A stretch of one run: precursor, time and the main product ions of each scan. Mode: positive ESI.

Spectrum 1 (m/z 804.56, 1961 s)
S, > 30 %: m/z 745.4796 621.4525
M, 5–30 %: m/z 744.7766 522.2614 761.4912

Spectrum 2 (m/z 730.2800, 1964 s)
S, > 30 %: m/z 670.4611 669.5878 671.5233
M, 5–30 %: m/z 546.5193 545.5466 547.6395

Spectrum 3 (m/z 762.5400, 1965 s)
S, > 30 %: m/z 506.3178 719.4159 441.1963 637.4267 720.6372
M, 5–30 %: m/z 442.4249 507.4472 437.3266 480.4166 621.4960

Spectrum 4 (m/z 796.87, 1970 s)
S, > 30 %: m/z 737.3622
M, 5–30 %: m/z 738.4440 753.5343 728.6075 613.4136 727.8612 754.5402

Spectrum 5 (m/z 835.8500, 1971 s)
S, > 30 %: m/z 776.6007 777.5292
M, 5–30 %: m/z 552.3389 775.4025 653.6386 652.6338 791.5127 793.5870 487.4352 748.5292

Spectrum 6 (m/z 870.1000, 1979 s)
S, > 30 %: m/z 800.5394 810.5763 801.5427 811.5291 756.5508 809.5743 784.5698
M, 5–30 %: m/z 812.5846 757.5563 783.5424

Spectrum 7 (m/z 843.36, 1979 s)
S, > 30 %: m/z 782.4753 783.4938 560.2196 784.6403 799.5586
M, 5–30 %: m/z 586.2816 538.3657 798.8679 557.3495 755.4611

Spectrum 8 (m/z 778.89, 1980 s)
S, > 30 %: m/z 719.5692 522.3474 595.4898
M, 5–30 %: m/z 735.4523 720.5712 496.2264 734.6512 596.5441 523.3134 718.7238

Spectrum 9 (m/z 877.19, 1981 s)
S, > 30 %: m/z 808.5900 817.4818 818.4395 809.5642
M, 5–30 %: m/z 816.7362 791.5061 693.4998 789.5764 756.4645 694.6068

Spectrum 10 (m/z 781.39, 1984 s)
S, > 30 %: m/z 721.4729 722.4742 597.5096
M, 5–30 %: m/z 598.4932 723.6252

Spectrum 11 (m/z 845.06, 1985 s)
S, > 30 %: m/z 785.5707 784.7572 786.4529
M, 5–30 %: m/z 560.2642 783.6259 757.5353 801.4825 661.2765 540.5330 561.3288

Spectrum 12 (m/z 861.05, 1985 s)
S, > 30 %: m/z 801.5830 802.5145
M, 5–30 %: m/z 677.5026 678.5966 800.4636 773.5287 774.5150 803.5754 793.6775 775.5404

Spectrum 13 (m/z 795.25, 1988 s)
S, > 30 %: m/z 735.4762 726.4242 736.4481 751.5133 753.4783
M, 5–30 %: m/z 538.3170 752.5017 512.2789 734.7690 727.4797

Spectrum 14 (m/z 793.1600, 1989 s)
S, > 30 %: m/z 748.4520 749.4847 751.6168 733.4918 725.6074 732.4261 650.4483 750.6234 734.5735 538.3761

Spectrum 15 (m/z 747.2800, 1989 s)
S, > 30 %: m/z 687.3715 703.5070 622.5846
M, 5–30 %: m/z 463.2350 623.6906 704.4249 688.3944 686.1909 464.6587 469.3384

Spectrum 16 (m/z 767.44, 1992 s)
S, > 30 %: m/z 707.4971 725.5392 708.4730 723.4677
M, 5–30 %: m/z 709.5198 625.5341 724.4476 643.5067 583.4312 512.1077

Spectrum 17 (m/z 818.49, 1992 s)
S, > 30 %: m/z 758.5380 759.4617 757.5304 775.4718
M, 5–30 %: m/z 774.4813 776.5305 635.5816 561.2756 562.2574 731.5172

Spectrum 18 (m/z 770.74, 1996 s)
S, > 30 %: m/z 711.4648 710.6989 712.4504
M, 5–30 %: m/z 727.6058 587.5688

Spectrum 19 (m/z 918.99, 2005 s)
S, > 30 %: m/z 831.5564 832.4900 830.8011
M, 5–30 %: m/z 770.4890 772.2816 833.5604 859.6290 850.4277 857.4342 849.5150

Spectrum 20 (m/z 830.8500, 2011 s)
S, > 30 %: m/z 545.3069 772.4651 544.2421 786.4498 771.4391 524.3740
M, 5–30 %: m/z 525.3710 770.5057 648.6035 573.4817

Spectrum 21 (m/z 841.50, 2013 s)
S, > 30 %: m/z 772.4857 782.5343 783.5907 781.4944 773.5988
M, 5–30 %: m/z 756.5740 757.6136 784.6598
W, ≤ 5 %: m/z 797.4921 556.4260

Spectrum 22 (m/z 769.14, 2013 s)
S, > 30 %: m/z 709.5615 710.5485
M, 5–30 %: m/z 708.8484 725.5172 585.7355 726.6274
W, ≤ 5 %: m/z 563.4821

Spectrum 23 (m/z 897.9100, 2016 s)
S, > 30 %: m/z 828.4962 809.5341 784.5941 829.5150
M, 5–30 %: m/z 838.5786 837.6169 810.5841 812.5265 811.5229 785.6111

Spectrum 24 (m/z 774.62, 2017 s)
S, > 30 %: m/z 714.4812 715.4462
M, 5–30 %: m/z 713.7360
W, ≤ 5 %: m/z 590.3033 731.4702

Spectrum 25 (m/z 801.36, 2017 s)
S, > 30 %: m/z 741.5326
M, 5–30 %: m/z 742.4780 740.6868
W, ≤ 5 %: m/z 757.4789 544.3537

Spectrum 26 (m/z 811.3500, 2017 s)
S, > 30 %: m/z 751.5442 750.7084 752.5099
M, 5–30 %: m/z 627.6581 628.7133 626.7858 528.3707 742.4457
W, ≤ 5 %: m/z 749.7341 463.3415

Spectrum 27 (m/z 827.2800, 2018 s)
S, > 30 %: m/z 767.5636 768.4858 766.7296
M, 5–30 %: m/z 544.3750 758.5634 785.6307 757.5569 643.4155
W, ≤ 5 %: m/z 759.6497 769.6028

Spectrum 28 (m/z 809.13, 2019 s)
S, > 30 %: m/z 749.5430 750.5100 748.7468 625.5793
M, 5–30 %: m/z 626.6313
W, ≤ 5 %: m/z 741.6368 624.5842

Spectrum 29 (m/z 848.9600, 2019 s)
S, > 30 %: m/z 789.4894 790.4692 788.6636 780.6187
M, 5–30 %: m/z 773.4926 781.7429 665.5274 772.4609 666.5565 664.8243

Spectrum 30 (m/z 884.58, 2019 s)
S, > 30 %: m/z 825.5471 826.5321 824.6842 797.5355 810.6906 772.5587 756.5609 799.4690 809.7620 815.5406

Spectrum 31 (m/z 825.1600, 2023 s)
S, > 30 %: m/z 756.4462 765.4690 757.5392 766.4304
M, 5–30 %: m/z 764.6769 641.4446

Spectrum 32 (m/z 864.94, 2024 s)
S, > 30 %: m/z 805.5164 796.4470 806.5425 804.4900
M, 5–30 %: m/z 795.4209 681.5747 780.7408 807.5145 797.5542 682.6957

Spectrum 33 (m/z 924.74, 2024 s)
S, > 30 %: m/z 856.4987 798.5780 772.5204 782.5457 855.5126 756.5563 797.9133
M, 5–30 %: m/z 839.8684 857.6071 840.5757

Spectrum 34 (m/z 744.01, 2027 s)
S, > 30 %: m/z 683.4319 685.4311 684.4930
M, 5–30 %: m/z 559.5253
W, ≤ 5 %: m/z 560.6391 561.5299

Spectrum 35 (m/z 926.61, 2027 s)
S, > 30 %: m/z 858.5302 857.5829 756.4900 798.5383 799.5233 757.5281 839.5195 772.4556 800.4633 842.4396

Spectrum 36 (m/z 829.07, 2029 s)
S, > 30 %: m/z 768.4603 769.5055 770.4524
M, 5–30 %: m/z 544.3048 645.5543 785.5430 545.3236 646.6104 524.3553 759.6552

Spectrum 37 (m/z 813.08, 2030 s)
S, > 30 %: m/z 752.5746 753.4857 754.4624
M, 5–30 %: m/z 628.6288 751.8447 744.4719 528.3757 769.5597 629.5759 755.5635

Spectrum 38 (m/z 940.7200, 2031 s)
S, > 30 %: m/z 852.4752 871.4067 853.4376 872.4535
M, 5–30 %: m/z 792.4912 880.5626 813.6284 828.7021 881.6252 812.6320

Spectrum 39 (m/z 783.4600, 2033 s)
S, > 30 %: m/z 723.5006 724.4922
M, 5–30 %: m/z 599.5479 600.5430

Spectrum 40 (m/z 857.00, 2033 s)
S, > 30 %: m/z 797.4550 798.4813 772.5094 782.5872 796.4977
M, 5–30 %: m/z 673.6011 769.5420 799.4509 783.5894 770.5466

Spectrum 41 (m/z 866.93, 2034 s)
S, > 30 %: m/z 806.5248 807.5415
M, 5–30 %: m/z 808.6252 779.5466 682.6522 805.7130 798.5491 797.5133 584.2648 754.5033

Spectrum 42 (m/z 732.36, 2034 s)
S, > 30 %: m/z 607.4404 672.7847 453.2261 608.5106 447.4049 475.4204
M, 5–30 %: m/z 662.9603 585.2174 420.8894 689.3929

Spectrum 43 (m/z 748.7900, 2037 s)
S, > 30 %: m/z 623.4810 463.2599 625.6305 624.4574
M, 5–30 %: m/z 464.3638 705.6024 465.3380 704.5083 601.6659 649.6730

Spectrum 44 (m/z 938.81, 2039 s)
S, > 30 %: m/z 870.5582 851.5109 869.6332 826.5402 812.5211 810.5079 784.6183 852.4875 850.4452 879.4646

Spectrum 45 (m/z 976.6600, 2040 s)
S, > 30 %: m/z 828.5281 918.4325 907.4983 908.4381 840.5868 906.5745 830.5428 829.5188 812.5911 806.5620

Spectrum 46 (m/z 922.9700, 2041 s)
S, > 30 %: m/z 835.4944 854.5892 836.5208 810.5812 782.5616 811.5829 855.5659 863.5210
M, 5–30 %: m/z 754.5389 796.4552

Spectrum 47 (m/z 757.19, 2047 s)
S, > 30 %: m/z 697.4127 698.5253
M, 5–30 %: m/z 573.4732 574.4838
W, ≤ 5 %: m/z 551.5663

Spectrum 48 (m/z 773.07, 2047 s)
S, > 30 %: m/z 713.4854 714.3929
M, 5–30 %: m/z 712.7277

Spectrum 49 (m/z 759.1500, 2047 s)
S, > 30 %: m/z 699.5123
M, 5–30 %: m/z 700.4321 698.6769 575.4730 574.4408

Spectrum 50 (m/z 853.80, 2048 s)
S, > 30 %: m/z 784.5613 793.4377 794.4406 795.4963
M, 5–30 %: m/z 785.5917 568.2849 669.6337 671.5284 792.6865 570.3252

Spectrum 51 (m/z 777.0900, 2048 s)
S, > 30 %: m/z 716.3596 717.4127
M, 5–30 %: m/z 732.6503 718.3600 733.4716 652.5990 522.2875 735.5983 715.2780 653.5107

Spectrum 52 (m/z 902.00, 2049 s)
S, > 30 %: m/z 813.5836 841.3868
M, 5–30 %: m/z 815.5205 816.4495 832.5676 814.8014 754.3837 842.4100 618.0751 616.2699

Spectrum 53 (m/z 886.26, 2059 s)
S, > 30 %: m/z 827.5375 828.4900 826.7084 810.5912 799.5436 812.6697
M, 5–30 %: m/z 703.6230 722.6402 825.4108 818.5808

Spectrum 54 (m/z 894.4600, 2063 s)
S, > 30 %: m/z 782.4939 826.5112 825.5226 807.5353 835.5692
M, 5–30 %: m/z 834.5880 836.5835 810.5824 833.5896 808.5521

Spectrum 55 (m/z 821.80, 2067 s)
S, > 30 %: m/z 761.4672 763.4689 762.4650
M, 5–30 %: m/z 754.6847 637.3553 753.9348
W, ≤ 5 %: m/z 638.3428 639.5555

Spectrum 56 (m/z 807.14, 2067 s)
S, > 30 %: m/z 746.4552 747.4740
M, 5–30 %: m/z 622.6122 623.6259 522.4528 763.4933
W, ≤ 5 %: m/z 524.4161 523.4165

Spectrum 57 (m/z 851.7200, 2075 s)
S, > 30 %: m/z 782.6250 783.5787
M, 5–30 %: m/z 792.4609 791.3693 763.4866 793.4825 568.2841
W, ≤ 5 %: m/z 764.5736

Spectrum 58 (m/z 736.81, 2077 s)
S, > 30 %: m/z 613.6664 677.5938
M, 5–30 %: m/z 667.8785 480.3470 668.9016 481.3962 675.9376 693.5352 690.5447 678.7846

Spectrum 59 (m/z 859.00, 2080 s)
S, > 30 %: m/z 800.4806 798.4808 799.4943 770.5103 573.3177 676.6582
M, 5–30 %: m/z 572.3318 814.6288 675.6246 801.5297

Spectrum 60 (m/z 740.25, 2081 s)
S, > 30 %: m/z 681.4753 615.4851 680.4590
M, 5–30 %: m/z 697.4871 616.6135 696.2827 557.4592 556.3996 599.6055
W, ≤ 5 %: m/z 535.5479

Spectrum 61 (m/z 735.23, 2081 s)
S, > 30 %: m/z 666.4536 667.1293 611.2143 676.0076 717.0403 480.2669 611.9409 667.7833 698.9640 589.3943

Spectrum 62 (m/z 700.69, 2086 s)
S, > 30 %: m/z 641.4023 640.5708
M, 5–30 %: m/z 575.5220 517.4266 639.7075 632.0378 553.4686 642.2955 653.9254 682.8580

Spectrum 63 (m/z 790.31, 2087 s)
S, > 30 %: m/z 665.4045 441.3263 506.4502 747.5906 465.3783 746.5106
M, 5–30 %: m/z 534.3572 508.3212 730.5370 507.4222

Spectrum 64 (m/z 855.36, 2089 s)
S, > 30 %: m/z 795.5673 794.6925 796.5392 786.5846 769.6340
M, 5–30 %: m/z 671.5852 785.5979 572.4042 770.5636 672.5978

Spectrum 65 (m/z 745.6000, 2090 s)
S, > 30 %: m/z 685.3653
M, 5–30 %: m/z 686.3653 621.5691 561.4563

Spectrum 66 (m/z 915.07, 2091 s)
S, > 30 %: m/z 826.5673 827.4735 855.5336 854.4944 856.4603 845.6273
M, 5–30 %: m/z 825.8602 853.6121 868.4014 799.6128

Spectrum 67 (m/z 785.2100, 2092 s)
S, > 30 %: m/z 724.5358 725.4557
M, 5–30 %: m/z 723.8502 600.5792 726.5441 601.5690
W, ≤ 5 %: m/z 599.5743

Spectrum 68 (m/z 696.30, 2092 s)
S, > 30 %: m/z 573.5878 571.4904 572.4749
M, 5–30 %: m/z 551.5495 549.5652 415.4128 637.3267 550.6208
W, ≤ 5 %: m/z 441.1206 678.4347

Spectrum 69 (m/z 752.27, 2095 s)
S, > 30 %: m/z 627.5768 693.4464
M, 5–30 %: m/z 692.6628 628.6293 569.5348 605.5382 709.4634 708.3407 496.3396 568.8000

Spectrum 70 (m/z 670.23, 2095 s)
S, > 30 %: m/z 545.4384 611.3019
M, 5–30 %: m/z 546.5034 523.5013 610.3095 601.0112 601.9535 652.8495 524.4816 651.9095

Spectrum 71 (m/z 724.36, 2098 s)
S, > 30 %: m/z 599.5574 600.4932
M, 5–30 %: m/z 577.6121 578.6291 664.4574
W, ≤ 5 %: m/z 665.3925

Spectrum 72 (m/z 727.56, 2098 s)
S, > 30 %: m/z 669.5148 667.5090 545.4870
M, 5–30 %: m/z 668.4917 543.6085 666.5328 683.3951 602.6574 523.5571

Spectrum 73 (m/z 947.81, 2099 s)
S, > 30 %: m/z 878.7074 683.5959 900.7736 799.5422 303.1468 879.7109 810.5814 800.5217 861.6112 684.7281

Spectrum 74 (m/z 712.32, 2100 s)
S, > 30 %: m/z 589.5225 653.4133 587.5719 588.5602 654.4142
M, 5–30 %: m/z 644.9824 666.9287 644.1006 529.3350 694.0879

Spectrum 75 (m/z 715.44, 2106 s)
S, > 30 %: m/z 655.3761 656.4469 569.1592 696.8264 671.5662
M, 5–30 %: m/z 647.8453 590.6191 697.9952 646.8158 653.8828

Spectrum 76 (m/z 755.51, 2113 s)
S, > 30 %: m/z 697.4520 695.4246 696.4769
M, 5–30 %: m/z 573.6084 571.4976 572.5497 551.6531
W, ≤ 5 %: m/z 631.4995

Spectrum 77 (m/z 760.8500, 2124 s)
S, > 30 %: m/z 700.4727
M, 5–30 %: m/z 701.4512 699.5229 576.4922 717.4207
W, ≤ 5 %: m/z 575.5538 635.4933 504.4153

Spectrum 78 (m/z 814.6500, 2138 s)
S, > 30 %: m/z 755.4498 754.7097 756.4525
M, 5–30 %: m/z 631.4743 753.8756 630.6969
W, ≤ 5 %: m/z 632.4797

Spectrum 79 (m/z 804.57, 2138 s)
S, > 30 %: m/z 745.4474 621.5079
M, 5–30 %: m/z 746.4912 622.5676 744.5731 761.4331
W, ≤ 5 %: m/z 760.3568

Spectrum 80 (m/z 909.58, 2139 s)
S, > 30 %: m/z 849.4695 821.5426 840.8118 850.5262
M, 5–30 %: m/z 848.4227 840.0690 796.4421 782.6377 725.5255 834.5438

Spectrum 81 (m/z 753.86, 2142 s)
S, > 30 %: m/z 695.4742 571.5298
M, 5–30 %: m/z 694.7471 693.5042
W, ≤ 5 %: m/z 549.6216

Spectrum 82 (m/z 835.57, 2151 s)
S, > 30 %: m/z 775.5361 552.2689 791.5896 776.6279 747.5786 487.2407
M, 5–30 %: m/z 506.4141 651.6910 373.3929 774.8093

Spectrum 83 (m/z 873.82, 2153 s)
S, > 30 %: m/z 785.5088 813.4801 786.4963
M, 5–30 %: m/z 804.6113 814.4740 812.7174 588.3134 798.4338 725.5775 689.4160

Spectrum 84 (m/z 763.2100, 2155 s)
S, > 30 %: m/z 719.4547 506.3215 441.2468 720.5573
M, 5–30 %: m/z 621.5013 480.4252 507.2907 508.3463 415.4639 703.5575

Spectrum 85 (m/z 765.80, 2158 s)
S, > 30 %: m/z 721.5002
M, 5–30 %: m/z 705.4861 508.4438 480.2227 507.3265 623.3682 481.3170 509.3443 415.3884 707.6150

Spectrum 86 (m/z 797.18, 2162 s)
S, > 30 %: m/z 737.4375 753.6678
M, 5–30 %: m/z 738.4617 736.6710 613.3053 728.6239 752.4894 513.2725 514.2308 754.5906

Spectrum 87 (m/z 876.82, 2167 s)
S, > 30 %: m/z 808.5509 817.4543 816.6006
M, 5–30 %: m/z 818.3942 693.4360 807.4176 756.5332 789.5214
W, ≤ 5 %: m/z 800.5952 788.4888

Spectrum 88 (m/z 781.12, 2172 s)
S, > 30 %: m/z 721.4479 722.4624 597.4844
M, 5–30 %: m/z 598.5320

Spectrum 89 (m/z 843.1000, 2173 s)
S, > 30 %: m/z 560.2144 783.5422 784.5730 785.5227 801.6559 782.4935
M, 5–30 %: m/z 540.3005 798.5660 757.4639 557.2783

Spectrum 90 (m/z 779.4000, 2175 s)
S, > 30 %: m/z 719.4548 522.2570 720.4510 595.5309
M, 5–30 %: m/z 496.3078 735.4907 654.5684 523.3878 736.5669 596.5246

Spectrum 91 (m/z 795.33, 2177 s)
S, > 30 %: m/z 735.4395 751.5135 726.6105
M, 5–30 %: m/z 752.5704 736.4514 753.5660 734.7551 538.2847 611.4276 349.3018

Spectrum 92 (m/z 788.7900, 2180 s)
S, > 30 %: m/z 729.4985 728.5398 745.4724 647.6232
M, 5–30 %: m/z 506.3947 744.5120 727.5906 441.2109 646.4540 504.4196

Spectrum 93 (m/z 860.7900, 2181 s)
S, > 30 %: m/z 801.4833 800.5170 802.4191
M, 5–30 %: m/z 677.5575 799.5023 783.5536 784.7190 785.6307 676.7007 678.6669

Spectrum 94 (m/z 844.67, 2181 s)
S, > 30 %: m/z 785.5160 784.7867 783.5579
M, 5–30 %: m/z 560.2900 757.4189 801.4603 540.4140 661.5331 561.2936 775.4163

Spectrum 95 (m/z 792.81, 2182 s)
S, > 30 %: m/z 749.4917 733.4116 748.6078 750.5337 465.4051 732.4832
M, 5–30 %: m/z 734.6515 650.6525 509.3195 651.6885

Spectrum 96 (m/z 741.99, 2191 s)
S, > 30 %: m/z 682.5275 683.5352 681.7841
M, 5–30 %: m/z 697.4491 558.5179 559.5757
W, ≤ 5 %: m/z 698.4376

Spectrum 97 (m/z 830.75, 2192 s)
S, > 30 %: m/z 770.5143 545.3929
M, 5–30 %: m/z 771.5017 786.4861 544.3379 646.5630 769.7008 525.2745 546.3149 524.3235

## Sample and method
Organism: Mus musculus
Mass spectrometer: LTQ FT
Preparation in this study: Tissue sections analysed by nanospray desorption electrospray ionization (nanoDESI) on LTQ FT with data-dependent acquisition; various spray solvents (methanol, acetonitrile, acetone, ethyl acetate) and m/z ranges.
Run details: time: embryonic day 12.5; material: trunk tissue section
Dataset: mouse embryo tissue section nanoDESI data dependent collection
MassIVE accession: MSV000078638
